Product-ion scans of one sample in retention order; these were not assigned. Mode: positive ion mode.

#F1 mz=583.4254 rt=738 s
>20%: m/z 104.1072; 184.0732; 525.3743
5-20%: m/z 86.0979; 105.1087; 125.0021; 524.2238; 524.3755; 525.2351; 526.3746
<5%: m/z 89.0610; 371.2288; 507.2969; 507.3594; 524.9365; 527.1151; 566.3210; 566.4904

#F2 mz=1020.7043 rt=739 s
>20%: m/z 525.3704; 1020.7021
5-20%: m/z 214.0805; 496.3393; 524.3702
<5%: m/z 497.3262; 497.3541; 522.3473; 628.4792; 708.2056

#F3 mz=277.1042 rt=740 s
>20%: m/z 137.0698
5-20%: m/z 207.0987

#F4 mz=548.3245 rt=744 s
>20%: m/z 104.1072; 184.0745
5-20%: m/z 186.0781; 489.2408
<5%: m/z 109.0989; 115.0742; 121.0982; 135.1125; 286.1006; 364.2899; 489.0435; 490.2402; 531.3534; 545.6290

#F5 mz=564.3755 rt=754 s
>20%: m/z 104.1067; 520.3376
5-20%: m/z 184.0734; 521.3438
<5%: m/z 45.0454; 105.1122; 109.1002; 161.9720; 163.0159; 502.3270; 505.2623; 520.2281; 523.2335; 546.3278

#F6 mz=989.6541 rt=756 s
>20%: m/z 989.6529
5-20%: m/z 494.3247; 496.3438
<5%: m/z 142.0589; 206.2367; 305.9807; 476.3145; 528.4503; 535.2960; 536.2966; 542.5096; 599.4310; 836.5886; 842.2402; 936.1602

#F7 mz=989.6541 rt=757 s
>20%: m/z 104.1069; 989.6535
5-20%: m/z 184.0724; 494.3282; 496.3376; 497.3437; 535.3048
<5%: m/z 476.2987; 534.3010; 536.2910; 560.4897; 562.4662; 571.4013; 599.4337; 620.9987; 626.5558; 916.1790; 983.0173

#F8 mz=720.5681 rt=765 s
>20%: m/z 184.0727; 720.5699
5-20%: m/z 185.0762
<5%: m/z 46.0649; 186.0779; 241.8247; 260.7582; 338.6810; 466.3360; 519.4879; 643.3430; 702.5484

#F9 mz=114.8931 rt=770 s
>20%: m/z 57.0580; 69.0694; 71.0465

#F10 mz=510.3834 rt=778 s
>20%: m/z 104.1061; 510.3769
5-20%: m/z 60.0791; 86.0978; 184.0740
<5%: m/z 45.0353; 57.0313; 105.1094; 112.8950; 113.0580; 186.0789; 258.1104; 334.2696; 471.0417; 493.3091; 493.3479; 493.8334; 507.7250

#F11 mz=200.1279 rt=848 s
>20%: m/z 44.0221; 58.0660; 74.0931; 128.1052; 141.1079; 182.1174; 200.1249
5-20%: m/z 95.0477; 112.0728
<5%: m/z 141.1411

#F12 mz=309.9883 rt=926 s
>20%: m/z 174.0132
5-20%: m/z 174.0483; 195.9971
<5%: m/z 132.9860; 152.9898; 264.2065

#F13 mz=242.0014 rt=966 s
>20%: m/z 174.0119
5-20%: m/z 90.9761; 174.4943; 195.9964

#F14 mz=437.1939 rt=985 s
>20%: m/z 437.1960
5-20%: m/z 57.0700; 153.0902
<5%: m/z 163.0735; 186.0496; 379.1786; 391.2988

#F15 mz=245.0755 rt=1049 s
>20%: m/z 143.0318; 161.0733; 202.0620; 245.0760
5-20%: m/z 161.1209
<5%: m/z 202.1189

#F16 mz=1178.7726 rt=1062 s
>20%: m/z 226.9521; 430.9116; 770.8472; 838.8326; 906.8239; 974.8138; 1042.7943; 1043.2954; 1076.7535; 1110.7825; 1178.7821
5-20%: m/z 362.9244; 498.9036; 839.8409; 907.8297; 941.7889; 1008.8002; 1077.2961

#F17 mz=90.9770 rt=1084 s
>20%: m/z 50.0187; 62.9619; 65.0371

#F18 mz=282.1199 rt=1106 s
>20%: m/z 45.0345; 150.0765
5-20%: m/z 81.0689; 150.1399; 195.0572; 237.1304
<5%: m/z 45.0593; 71.0838; 177.0849; 207.0937

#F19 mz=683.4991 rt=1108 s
>20%: m/z 683.4984
5-20%: m/z 105.1090; 221.0877; 400.3842; 415.0359; 451.1419; 527.0340; 546.9948; 607.2957; 666.4770
<5%: m/z 40.9598; 395.0783; 509.3568; 509.5138; 565.4720; 615.2971; 666.5255; 676.4380

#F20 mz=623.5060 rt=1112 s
>20%: m/z 45.0464; 57.0714; 123.0420; 181.0856; 209.1154; 249.0645; 255.2120; 339.2869; 353.3079; 449.2457; 587.2199; 605.4508; 606.3284; 623.5112
5-20%: m/z 201.1560; 211.0858; 391.2447; 605.5955

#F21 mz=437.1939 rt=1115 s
>20%: m/z 437.1931
5-20%: m/z 45.0446; 89.0598; 94.0248; 209.0752; 211.0521; 249.0644; 403.3238
<5%: m/z 104.1030; 149.1370; 176.0639; 184.0942; 212.1989; 222.2385; 243.0051; 285.2152; 305.1444; 350.1897

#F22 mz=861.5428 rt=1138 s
>20%: m/z 253.1779; 555.2093; 601.5176; 602.5187
5-20%: m/z 95.0850; 337.2674; 406.1298; 699.6609; 734.4297; 747.4767
<5%: m/z 125.1275; 203.0539; 412.2592; 601.4094; 601.8877; 601.9468; 656.9882; 725.2677

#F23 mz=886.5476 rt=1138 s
>20%: m/z 886.5445
5-20%: m/z 184.0722; 283.0174; 627.5375
<5%: m/z 83.0849; 86.1040; 189.8335; 199.1002; 244.2099; 284.0162; 329.0196; 398.1462; 604.5244; 615.5645; 626.5082; 682.0970; 695.3527; 749.9196

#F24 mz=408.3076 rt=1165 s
>20%: m/z 81.0179; 89.0603; 109.0497; 195.1236; 217.1227; 250.1743; 408.3079
5-20%: m/z 150.0873; 163.1090; 165.1074; 178.1184; 182.1203; 206.1550; 207.1372; 222.0554; 253.1158; 267.1222; 356.3014

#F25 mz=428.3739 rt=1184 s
>20%: m/z 45.0452; 59.0604; 249.0565
5-20%: m/z 104.0087; 181.0973; 202.0283; 225.1019; 265.1373; 323.1415; 392.1325; 400.3044
<5%: m/z 111.0812; 223.1287; 283.1090; 286.0549; 408.0182; 412.2238

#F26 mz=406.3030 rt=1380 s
>20%: m/z 59.0619; 86.0947; 108.0422; 123.0384; 150.0890; 184.0949; 187.9646; 241.1213; 290.1600; 291.1800; 292.1872; 305.1938; 318.2085; 347.0933; 388.1975
5-20%: m/z 133.0871; 360.3149; 362.8687

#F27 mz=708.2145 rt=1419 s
>20%: m/z 434.1249; 435.1261; 436.1382; 571.1724
5-20%: m/z 160.0325; 178.0210; 184.0917; 297.0792; 355.1788; 573.1740; 708.2113
<5%: m/z 46.0653; 321.2374; 367.0815; 460.2996; 504.1218; 572.1751; 640.1544

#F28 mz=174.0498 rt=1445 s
>20%: m/z 71.0723; 85.0635; 86.0047; 96.0877; 100.0379; 101.0149; 127.1256; 128.0259; 174.0477
5-20%: m/z 89.0066; 101.1291; 128.1237
<5%: m/z 100.0652

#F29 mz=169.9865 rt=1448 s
>20%: m/z 70.0658; 71.0516; 79.0516; 96.0776; 126.0872; 128.0687; 128.1055
<5%: m/z 70.0923

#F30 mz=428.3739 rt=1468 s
>20%: m/z 45.0450; 59.0600; 113.0567; 185.1116; 303.9422; 350.2111
5-20%: m/z 43.0375; 208.0727; 253.1889; 316.2971
<5%: m/z 113.0877; 190.0959; 304.0229

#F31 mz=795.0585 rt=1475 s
>20%: m/z 420.0135; 545.0317; 546.0308; 670.0468
5-20%: m/z 103.0719; 274.0162; 421.9997; 425.9705; 442.0025; 535.8760; 560.0940; 671.1759; 795.0505
<5%: m/z 463.9830; 545.8970; 672.0408; 736.6399; 786.9641

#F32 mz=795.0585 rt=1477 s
>20%: m/z 445.2979; 545.0222
5-20%: m/z 101.0939; 526.3149; 588.8948; 670.0380
<5%: m/z 670.8796

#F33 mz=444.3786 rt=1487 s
>20%: m/z 59.0606
5-20%: m/z 45.0435; 57.0322; 132.0822; 183.0595; 224.9767; 332.1194; 338.2099; 399.1627
<5%: m/z 73.0456; 137.0923; 184.0654; 218.0747; 233.1527; 264.0177; 369.7957; 376.9269

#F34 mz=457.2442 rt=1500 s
>20%: m/z 45.0451; 60.0807; 119.0838; 121.0468; 157.1554; 209.0735; 252.9585; 265.1432; 311.1492; 319.1255; 327.1098; 327.1717; 358.0621; 396.2003; 399.2042
5-20%: m/z 148.9558; 207.0950; 439.2426

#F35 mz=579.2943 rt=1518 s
>20%: m/z 45.0438; 87.0426; 137.1298; 155.0098; 212.9740; 238.1126; 263.2339; 337.2715; 338.2722
5-20%: m/z 101.0590; 178.1140; 223.0756; 403.1952; 406.2314; 425.2923; 460.2071; 460.3738; 561.2864

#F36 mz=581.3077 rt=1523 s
>20%: m/z 98.9837; 153.1262; 155.0096; 281.2956; 282.2766; 317.0698; 339.2838; 427.2970; 563.3063
5-20%: m/z 45.0451; 59.0606; 238.0804; 243.0746; 265.2458; 353.1899; 402.0307; 500.9398; 537.5341

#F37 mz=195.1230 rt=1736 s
>20%: m/z 45.0332; 93.0683; 97.0496; 137.0952; 140.1087; 167.0900
5-20%: m/z 59.0506; 75.0215; 97.0891; 124.1082
<5%: m/z 93.0979

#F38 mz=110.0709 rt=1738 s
>20%: m/z 56.0486; 69.0440; 83.0608; 93.0443; 110.0693
5-20%: m/z 43.0173; 66.0318; 81.0461; 82.0618; 93.1012

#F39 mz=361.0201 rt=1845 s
>20%: m/z 45.0455; 361.0172
5-20%: m/z 59.0617; 121.0496; 234.1802; 317.0308; 341.1113
<5%: m/z 149.1339; 174.1212; 193.1572

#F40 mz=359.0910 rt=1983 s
>20%: m/z 177.0868; 191.0405
5-20%: m/z 43.0171; 58.0636; 123.0407; 165.0885; 169.1656; 187.1039; 192.0361; 207.0993
<5%: m/z 45.0451; 150.0732; 238.1776; 253.1363; 324.2415; 342.0323

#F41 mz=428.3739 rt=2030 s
>20%: m/z 45.0447; 59.0608; 87.0797; 179.0592; 179.1002
5-20%: m/z 87.1055; 122.0730; 124.0431; 184.0704; 205.0809; 303.2599; 324.9122; 367.2093; 383.2651
<5%: m/z 59.0908; 87.1169; 137.0602; 409.8872

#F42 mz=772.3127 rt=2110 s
>20%: m/z 258.1082; 515.2136
5-20%: m/z 516.2129
<5%: m/z 104.1056; 123.0395; 123.1459; 184.0705; 280.0940; 296.0595; 320.1783; 361.2059; 515.4303; 515.5075; 515.9022; 516.0035; 516.3762; 537.1921; 772.3229

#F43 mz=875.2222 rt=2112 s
>20%: m/z 875.2235
5-20%: m/z 104.1063; 105.1120; 280.0884; 618.1176; 807.0858
<5%: m/z 296.0707; 537.1927; 538.2012; 611.5010; 619.1269; 684.0231; 804.1308; 811.7216; 837.2330

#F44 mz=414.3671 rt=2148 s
>20%: m/z 45.0448; 119.0844; 244.1961
5-20%: m/z 60.0571; 61.0260; 104.0610; 121.0655; 148.1044; 189.1598; 201.0882; 300.9672; 330.1245; 367.7961
<5%: m/z 45.0700; 104.0879; 135.0900; 254.2052

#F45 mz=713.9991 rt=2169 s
>20%: m/z 72.0886; 626.0178; 670.0051; 713.9996
5-20%: m/z 45.0437; 150.0589; 369.0025; 394.9864; 434.9893; 441.3249; 538.0534; 564.0115; 567.0068; 582.0271; 608.0023; 610.9634; 627.0347; 671.0085

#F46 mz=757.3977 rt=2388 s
>20%: m/z 757.3966
5-20%: m/z 339.2265; 712.9716; 740.3687
<5%: m/z 365.2775; 458.9709; 503.1080; 585.9557; 601.9575; 660.3255; 667.4370; 668.9752; 669.9633; 670.9713; 713.9749; 715.8600; 739.3760; 740.4546

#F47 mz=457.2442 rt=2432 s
>20%: m/z 45.0446; 110.0686; 123.0430; 137.0565; 142.0939; 151.0702; 225.1106; 273.9574; 281.9833; 290.1802; 324.9755; 457.2410
5-20%: m/z 257.2725; 367.9862; 389.9673; 401.4428; 439.1477; 440.3218

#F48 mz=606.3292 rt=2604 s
>20%: m/z 166.0616; 234.1237; 251.1509; 252.1503; 549.7847; 606.3293
5-20%: m/z 103.0421; 110.0710; 130.0772; 159.0904; 223.1517; 435.9124; 437.2326; 438.2327; 488.3233; 550.2874; 550.7827; 559.3524

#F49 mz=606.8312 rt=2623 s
>20%: m/z 166.0626; 234.1228; 251.1515; 550.2884; 606.8325
5-20%: m/z 45.0458; 86.0951; 110.0701; 167.0651; 175.1156; 223.1547; 271.1801; 327.1359; 339.0348; 437.2253; 549.7790; 550.7885; 588.8292

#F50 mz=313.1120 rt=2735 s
>20%: m/z 313.1141
5-20%: m/z 47.0249; 91.0560; 109.0362; 147.1159; 158.0891; 181.0549; 206.9862; 209.1012; 230.1356; 255.1021; 271.1691
<5%: m/z 127.1107; 169.9718; 179.0860; 181.0739; 222.1044; 254.1050

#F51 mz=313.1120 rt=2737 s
>20%: m/z 268.0952; 313.1099
5-20%: m/z 91.0555; 123.0391; 123.0524; 163.1054; 181.0824; 211.1134; 215.1333; 238.1168; 255.1039; 256.0838; 271.1573
<5%: m/z 107.0846; 164.8705; 166.0930; 179.0891; 279.0474

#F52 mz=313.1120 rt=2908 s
>20%: m/z 91.0532; 158.0937; 313.1108
5-20%: m/z 43.0194; 123.0512; 123.0766; 177.0879; 178.0551; 178.1107; 182.0444; 203.0994; 209.1011; 211.1836; 214.1155; 252.9956; 255.1001; 269.1162
<5%: m/z 197.0972

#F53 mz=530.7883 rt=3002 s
>20%: m/z 530.7882
5-20%: m/z 70.0650; 175.1197
<5%: m/z 71.0688; 112.0856; 114.1026; 126.0530; 138.0642; 157.1071; 158.0929; 237.1338; 245.1262; 402.2064; 452.7375; 501.2644; 521.7888; 522.2732; 522.7753

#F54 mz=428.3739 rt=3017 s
>20%: m/z 45.0440; 59.0613; 73.0294; 219.1707; 249.1473; 291.8811; 338.9870; 387.0335
5-20%: m/z 134.0876; 201.1958

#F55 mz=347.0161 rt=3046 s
>20%: m/z 45.0452; 113.1046; 155.0189; 197.0365; 213.0295; 215.0455; 259.0379; 285.0180; 291.8919; 303.0284
5-20%: m/z 72.0812; 101.0571; 143.0021; 157.0439; 187.0430; 211.0156; 298.3008; 301.0071

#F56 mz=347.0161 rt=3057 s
>20%: m/z 45.0453; 113.1058; 169.0069; 169.0394; 186.0072; 187.0524; 243.0077; 259.0343; 299.3142; 303.0305; 330.0040
5-20%: m/z 98.9756; 118.0829; 155.0280; 185.0338; 195.0243; 244.0039; 301.0087

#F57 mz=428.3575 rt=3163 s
>20%: m/z 45.0461; 59.0609; 73.0455; 87.0373; 99.0422; 151.0707; 165.0932; 237.1100; 321.9538; 339.3495; 342.9981; 368.8484
5-20%: m/z 73.0695; 348.9677; 382.9861; 387.0263; 392.8920

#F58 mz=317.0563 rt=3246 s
>20%: m/z 213.0424; 243.0533; 271.0503; 299.0492; 317.0540
5-20%: m/z 45.0445; 106.0880; 185.9867; 193.1940; 271.1797; 289.0528
<5%: m/z 89.0764; 111.1136; 176.1359; 185.0462; 214.0521; 271.0141; 271.9489

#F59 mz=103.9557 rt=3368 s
>20%: m/z 45.0340; 45.0578; 45.9875; 58.0663; 60.0785; 77.0125

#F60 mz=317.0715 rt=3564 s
>20%: m/z 213.0451; 271.0504
5-20%: m/z 67.0378; 73.0851; 88.0764; 106.0885; 171.0431; 185.0499; 209.0596; 243.0527; 272.0568; 299.0438
<5%: m/z 45.0439; 101.0607; 140.0532; 182.0425; 213.2513; 259.0811

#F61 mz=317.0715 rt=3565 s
>20%: m/z 213.0477; 271.0511
5-20%: m/z 102.0894; 183.0815; 184.0456; 245.0723; 255.0717; 256.0621; 258.0751; 272.1842; 299.0452; 299.2395
<5%: m/z 144.0384; 167.0633; 182.0410; 212.0620; 243.0588; 273.0746

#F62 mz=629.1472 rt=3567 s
>20%: m/z 315.0810; 337.0614; 629.1382
5-20%: m/z 285.0701; 293.0993; 293.2464; 338.0485
<5%: m/z 89.0578; 90.0597; 99.0427; 131.0805; 133.0873; 315.2194; 315.3676; 316.0786; 316.7041; 336.9507; 592.0428

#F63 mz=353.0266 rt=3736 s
>20%: m/z 46.0362; 67.0529; 69.0683; 72.0798; 107.0840; 124.1182; 177.0899; 190.9908; 192.1436; 219.9942; 232.9805; 237.1862; 263.0359; 265.0258; 291.0293; 335.0089; 335.2932; 353.0269

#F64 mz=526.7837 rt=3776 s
>20%: m/z 225.0986; 296.1361; 526.7841
5-20%: m/z 110.0707; 166.0610; 167.0928; 175.1177; 195.0871; 197.1032; 208.0718; 226.0999; 297.1391; 403.2055; 409.2188; 483.2669; 500.2590; 509.2666; 516.2870

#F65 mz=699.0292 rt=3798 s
>20%: m/z 699.0293
<5%: m/z 111.0782; 121.0484; 160.0598; 233.1530; 293.0934; 331.0424; 565.9932; 609.0100; 609.0374; 639.0018; 655.0494; 681.3156; 681.4695

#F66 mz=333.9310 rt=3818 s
>20%: m/z 140.9158; 170.9262; 214.9184; 324.9328
5-20%: m/z 67.0539; 84.9599; 112.0153; 126.0171; 185.0573; 215.9221; 254.0357; 255.0400; 261.9198; 267.9310
<5%: m/z 120.0125; 135.1150; 290.0636; 291.0433

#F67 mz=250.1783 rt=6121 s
>20%: m/z 98.9842; 120.0833; 208.1375; 232.1514
5-20%: m/z 232.1957

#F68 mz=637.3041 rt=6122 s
>20%: m/z 581.2423; 637.3047
5-20%: m/z 45.0454; 135.1142; 221.1321; 393.0851; 526.1836; 582.2519
<5%: m/z 142.1221; 189.1644; 296.1118; 337.0261; 350.3094; 426.2169; 507.3038; 525.1734; 581.1868; 602.5535

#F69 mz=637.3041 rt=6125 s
>20%: m/z 581.2433; 637.3025
5-20%: m/z 59.0590; 133.0852; 155.1027; 189.1598; 210.1818; 379.3138; 393.0843; 476.2646; 505.4248
<5%: m/z 45.0446; 315.2710; 336.3252; 525.1815; 548.5153; 581.5169; 582.2364

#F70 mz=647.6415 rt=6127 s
>20%: m/z 156.1373; 293.2813; 310.3076; 338.3414; 339.3409
5-20%: m/z 45.0447; 109.0996; 142.1164; 232.9243; 296.2811; 303.2955; 311.3170; 321.3134; 463.4472; 507.3910; 533.4515; 585.4274; 588.5009

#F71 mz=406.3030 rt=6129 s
>20%: m/z 45.0461; 246.2303; 360.3246; 366.1937; 366.8503
5-20%: m/z 43.0536; 45.0662; 118.0791; 193.1480; 276.1905; 286.1795
<5%: m/z 246.2732; 360.4055

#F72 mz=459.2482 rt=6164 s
>20%: m/z 45.0446; 111.1146; 114.0926; 119.0835
5-20%: m/z 74.0950; 95.0451; 106.0854; 197.0778; 221.1892; 374.9660; 381.0376; 401.2226; 403.2012
<5%: m/z 46.0421; 114.1148; 123.0421; 135.0808; 367.7914

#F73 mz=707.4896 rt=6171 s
>20%: m/z 45.0454; 707.4894
5-20%: m/z 46.0661; 59.0608; 118.0921; 125.1310; 133.0840; 151.0784; 415.8086; 624.0945; 663.6391; 669.2917
<5%: m/z 175.1311; 369.3772; 663.4586; 665.0299; 690.7258; 691.7216

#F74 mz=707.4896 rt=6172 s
>20%: m/z 45.0451; 59.0595; 707.4849
5-20%: m/z 117.0886; 197.0735; 205.1224; 316.2654; 401.3694; 607.3882; 690.7128
<5%: m/z 111.1181; 125.1336; 233.1782; 249.2179; 595.8628; 663.4406; 664.2830; 672.6895

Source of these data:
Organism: Homo sapiens
Mass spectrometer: 6545 Q-TOF LC/MS
Dose: 10 uL injection
Dataset: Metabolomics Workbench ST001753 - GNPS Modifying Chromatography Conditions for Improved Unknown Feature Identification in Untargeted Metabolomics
